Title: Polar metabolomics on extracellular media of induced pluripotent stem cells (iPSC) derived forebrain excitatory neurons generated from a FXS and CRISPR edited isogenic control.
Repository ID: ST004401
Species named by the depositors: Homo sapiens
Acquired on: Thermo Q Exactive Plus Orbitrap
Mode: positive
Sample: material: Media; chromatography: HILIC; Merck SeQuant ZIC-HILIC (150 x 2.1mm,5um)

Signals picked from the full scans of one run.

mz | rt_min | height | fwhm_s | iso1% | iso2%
156.015 | 8.32 | 8.6e4 | 17 | - | -
601.134 | 8.32 | 7.9e4 | 17 | - | -
169.097 | 8.32 | 7.4e4 | 59 | - | -
128.107 | 8.32 | 6.6e4 | 43 | - | -
146.060 | 8.32 | 6.3e4 | 13 | - | -
446.168 | 8.32 | 5.8e4 | 20 | - | -
75.056 | 8.32 | 4.7e4 | 22 | - | -
180.978 | 8.32 | 4.6e4 | 9 | - | -
166.097 | 8.35 | 3.3e5 | 23 | - | -
190.097 | 8.35 | 2.7e5 | 36 | - | -
136.087 | 8.35 | 2.5e5 | 39 | - | -
238.118 | 8.35 | 2.1e5 | 35 | - | -
129.066 | 8.35 | 1.9e5 | 45 | - | -
154.087 | 8.35 | 1.6e5 | 46 | - | -
140.002 | 8.35 | 1.2e5 | 19 | - | -
160.153 | 8.35 | 8.7e4 | 19 | - | -
177.102 | 8.35 | 7.5e4 | 14 | - | -
171.076 | 8.35 | 7.4e4 | 22 | - | -
129.139 | 8.35 | 6.9e4 | 87 | - | -
251.989 | 8.35 | 6.7e4 | 25 | - | -
160.087 | 8.35 | 6.4e4 | 35 | - | -
211.108 | 8.35 | 6.3e4 | 13 | - | -
168.007 | 8.35 | 5.9e4 | 20 | - | -
236.103 | 8.35 | 5.8e4 | 23 | - | -
162.091 | 8.35 | 4.9e4 | 55 | - | -
140.107 | 8.35 | 4.8e4 | 42 | - | -
150.091 | 8.35 | 4.8e4 | 27 | - | -
208.108 | 8.35 | 4.8e4 | 23 | - | -
155.043 | 8.37 | 1.3e5 | 16 | - | -
121.076 | 8.37 | 8.3e4 | 85 | - | -
428.275 | 8.37 | 6.1e4 | 20 | - | -
118.050 | 8.37 | 5.6e4 | 16 | - | -
133.101 | 8.37 | 5.2e4 | 104 | - | -
205.097 | 8.37 | 5.2e4 | 19 | - | -
129.055 | 8.37 | 4.8e4 | 20 | - | -
179.093 | 8.37 | 4.2e4 | 12 | - | -
146.092 | 8.39 | 2.0e5 | 13 | - | -
126.022 | 8.39 | 1.6e5 | 12 | - | -
146.165 | 8.39 | 8.2e4 | 68 | - | -
178.071 | 8.39 | 7.6e4 | 14 | - | -
161.092 | 8.39 | 5.4e4 | 9 | - | -
192.113 | 8.39 | 3.7e4 | 6 | - | -
134.071 | 8.42 | 5.1e5 | 35 | - | -
238.092 | 8.42 | 4.4e5 | 20 | - | -
260.074 | 8.42 | 3.2e5 | 36 | - | -
112.059 | 8.42 | 3.1e5 | 36 | 13 | -
148.087 | 8.42 | 2.3e5 | 29 | - | -
162.102 | 8.42 | 1.7e5 | 30 | - | -
140.071 | 8.42 | 1.3e5 | 43 | - | -
128.954 | 8.42 | 1.2e5 | 32 | - | -
357.034 | 8.42 | 9.6e4 | 35 | - | -
264.098 | 8.42 | 8.5e4 | 16 | - | -
149.108 | 8.42 | 7.2e4 | 14 | - | -
194.092 | 8.42 | 5.3e4 | 23 | - | -
370.064 | 8.42 | 5.1e4 | 22 | - | -
154.123 | 8.42 | 5.0e4 | 14 | - | -
312.066 | 8.44 | 1.2e5 | 17 | - | -
116.034 | 8.44 | 1.2e5 | 14 | - | -
164.082 | 8.44 | 8.0e4 | 40 | - | -
145.069 | 8.44 | 7.1e4 | 20 | - | -
81.045 | 8.47 | 4.2e5 | 149 | - | -
287.017 | 8.47 | 1.4e5 | 35 | - | -
218.092 | 8.47 | 8.1e4 | 30 | - | -
204.113 | 8.47 | 7.0e4 | 39 | - | -
176.082 | 8.47 | 6.4e4 | 29 | - | -
137.107 | 8.47 | 6.3e4 | 32 | - | -
229.129 | 8.47 | 6.1e4 | 10 | - | -
201.123 | 8.47 | 6.1e4 | 20 | - | -
155.045 | 8.47 | 6.0e4 | 32 | - | -
200.093 | 8.47 | 5.9e4 | 58 | - | -
183.077 | 8.47 | 5.2e4 | 13 | - | -
203.101 | 8.47 | 5.0e4 | 19 | - | -
250.092 | 8.49 | 4.2e5 | 14 | - | -
220.082 | 8.49 | 2.0e5 | 19 | - | -
388.181 | 8.49 | 1.2e5 | 12 | - | -
325.113 | 8.49 | 9.3e4 | 13 | - | -
138.055 | 8.49 | 8.6e4 | 42 | - | -
183.113 | 8.49 | 8.6e4 | 50 | - | -
202.071 | 8.49 | 8.5e4 | 16 | - | -
317.095 | 8.49 | 7.8e4 | 16 | - | -
654.182 | 8.49 | 7.2e4 | 6 | - | -
128.082 | 8.49 | 6.5e4 | 40 | - | -
208.133 | 8.49 | 5.9e4 | 98 | - | -
166.065 | 8.49 | 5.4e4 | 25 | - | -
71.069 | 8.49 | 4.5e4 | 19 | - | -
131.082 | 8.49 | 4.1e4 | 19 | - | -
143.118 | 8.49 | 3.9e4 | 22 | - | -
329.041 | 8.49 | 3.9e4 | 13 | - | -
87.056 | 8.51 | 2.9e5 | 19 | - | -
276.119 | 8.51 | 2.7e5 | 12 | - | -
145.050 | 8.51 | 1.7e5 | 16 | - | -
295.113 | 8.51 | 1.6e5 | 13 | - | -
110.068 | 8.51 | 1.4e5 | 29 | - | -
85.029 | 8.51 | 1.2e5 | 16 | - | -
192.077 | 8.51 | 9.0e4 | 29 | - | -
108.056 | 8.51 | 8.8e4 | 30 | - | -
344.050 | 8.51 | 8.4e4 | 14 | - | -
226.082 | 8.51 | 7.8e4 | 23 | - | -
163.060 | 8.51 | 7.3e4 | 12 | - | -
400.244 | 8.51 | 7.0e4 | 135 | - | -
154.061 | 8.51 | 5.0e4 | 72 | - | -
146.045 | 8.51 | 4.1e4 | 9 | - | -
190.071 | 8.54 | 4.0e5 | 22 | - | -
381.079 | 8.54 | 3.8e5 | 22 | 13 | -
126.066 | 8.54 | 1.9e5 | 58 | - | -
152.071 | 8.54 | 1.6e5 | 88 | - | -
177.025 | 8.54 | 1.4e5 | 17 | - | -
168.113 | 8.54 | 1.2e5 | 30 | - | -
97.029 | 8.54 | 1.1e5 | 14 | - | -
232.082 | 8.54 | 8.9e4 | 13 | - | -
109.040 | 8.54 | 7.4e4 | 26 | - | -
298.101 | 8.54 | 5.7e4 | 9 | - | -
235.180 | 8.54 | 4.9e4 | 14 | - | -
283.165 | 8.54 | 3.4e4 | 23 | - | -
226.107 | 8.54 | 3.4e4 | 14 | - | -
360.150 | 8.56 | 3.0e5 | 14 | 17 | -
111.069 | 8.56 | 2.1e5 | 7 | - | -
288.015 | 8.56 | 2.0e5 | 26 | - | -
127.039 | 8.56 | 1.7e5 | 16 | - | -
152.082 | 8.56 | 1.0e5 | 110 | - | -
387.087 | 8.56 | 1.0e5 | 10 | - | -
234.054 | 8.56 | 4.8e4 | 26 | - | -
161.092 | 8.56 | 4.2e4 | 9 | - | -
180.138 | 8.56 | 3.8e4 | 68 | - | -
204.124 | 8.59 | 8.2e4 | 27 | - | -
152.107 | 8.59 | 4.8e4 | 12 | - | -
277.062 | 8.59 | 4.5e4 | 9 | - | -
109.102 | 8.59 | 4.3e4 | 12 | - | -
214.082 | 8.61 | 1.6e5 | 26 | - | -
142.134 | 8.61 | 1.3e5 | 49 | - | -
267.097 | 8.61 | 7.5e4 | 10 | - | -
206.092 | 8.61 | 7.3e4 | 33 | - | -
390.046 | 8.61 | 5.5e4 | 23 | - | -
150.066 | 8.64 | 6.1e4 | 33 | - | -
298.113 | 8.64 | 5.7e4 | 10 | - | -
201.160 | 8.64 | 4.6e4 | 16 | - | -
112.040 | 8.64 | 4.3e4 | 7 | - | -
97.040 | 8.66 | 1.5e5 | 119 | - | -
124.041 | 8.66 | 9.2e4 | 26 | - | -
105.066 | 8.66 | 7.0e4 | 22 | - | -
167.081 | 8.66 | 6.6e4 | 36 | - | -
197.092 | 8.66 | 6.1e4 | 32 | - | -
212.128 | 8.66 | 5.8e4 | 14 | - | -
188.082 | 8.66 | 4.8e4 | 23 | - | -
150.077 | 8.66 | 4.8e4 | 83 | - | -
163.098 | 8.68 | 7.6e4 | 46 | - | -
100.112 | 8.71 | 3.8e5 | 133 | - | -
127.050 | 8.71 | 1.4e5 | 62 | - | -
486.113 | 8.71 | 6.9e4 | 7 | - | -
233.124 | 8.71 | 6.6e4 | 12 | - | -
492.130 | 8.71 | 6.2e4 | 9 | - | -
105.070 | 8.71 | 4.0e4 | 19 | - | -
198.076 | 8.71 | 3.8e4 | 20 | - | -
212.103 | 8.73 | 1.3e5 | 23 | - | -
203.114 | 8.73 | 9.5e4 | 13 | - | -
398.045 | 8.73 | 8.0e4 | 19 | - | -
287.028 | 8.73 | 6.3e4 | 19 | - | -
170.129 | 8.73 | 5.0e4 | 81 | - | -
179.081 | 8.73 | 3.5e4 | 33 | - | -
110.068 | 8.76 | 2.1e5 | 13 | - | -
203.223 | 8.76 | 1.7e5 | 90 | - | -
260.055 | 8.76 | 9.8e4 | 17 | - | -
179.093 | 8.76 | 6.0e4 | 48 | - | -
351.033 | 8.76 | 6.0e4 | 12 | - | -
180.033 | 8.76 | 4.6e4 | 10 | - | -
364.121 | 8.76 | 4.3e4 | 19 | - | -
138.066 | 8.78 | 2.3e5 | 58 | - | -
255.044 | 8.78 | 2.0e5 | 19 | - | -
339.021 | 8.78 | 1.4e5 | 22 | - | -
251.054 | 8.78 | 1.3e5 | 23 | - | -
156.014 | 8.78 | 1.0e5 | 26 | - | -
319.034 | 8.78 | 9.9e4 | 17 | - | -
232.040 | 8.78 | 9.3e4 | 23 | - | -
219.029 | 8.78 | 7.6e4 | 16 | - | -
172.169 | 8.78 | 7.0e4 | 10 | - | -
110.057 | 8.78 | 6.6e4 | 14 | - | -
516.072 | 8.78 | 6.2e4 | 14 | - | -
149.082 | 8.78 | 6.2e4 | 20 | - | -
360.086 | 8.78 | 6.1e4 | 14 | - | -
137.082 | 8.78 | 6.0e4 | 100 | - | -
122.060 | 8.78 | 5.9e4 | 25 | - | -
175.098 | 8.78 | 5.0e4 | 46 | - | -
254.020 | 8.78 | 4.2e4 | 10 | - | -
169.072 | 8.78 | 3.5e4 | 9 | - | -
186.149 | 8.78 | 2.9e4 | 10 | - | -
367.164 | 8.80 | 4.4e5 | 19 | 16 | -
317.039 | 8.80 | 2.3e5 | 20 | - | -
361.101 | 8.80 | 1.8e5 | 12 | - | -
249.039 | 8.80 | 1.7e5 | 14 | - | -
290.066 | 8.80 | 1.6e5 | 16 | - | -
338.104 | 8.80 | 1.2e5 | 13 | - | -
118.082 | 8.80 | 1.2e5 | 22 | - | -
156.093 | 8.80 | 1.0e5 | 13 | - | -
156.015 | 8.80 | 9.9e4 | 23 | - | -
230.045 | 8.80 | 9.6e4 | 17 | - | -
382.068 | 8.80 | 9.5e4 | 16 | - | -
212.084 | 8.80 | 8.2e4 | 17 | - | -
244.078 | 8.80 | 8.2e4 | 19 | - | -
376.051 | 8.80 | 5.2e4 | 10 | - | -
111.078 | 8.80 | 4.9e4 | 7 | - | -
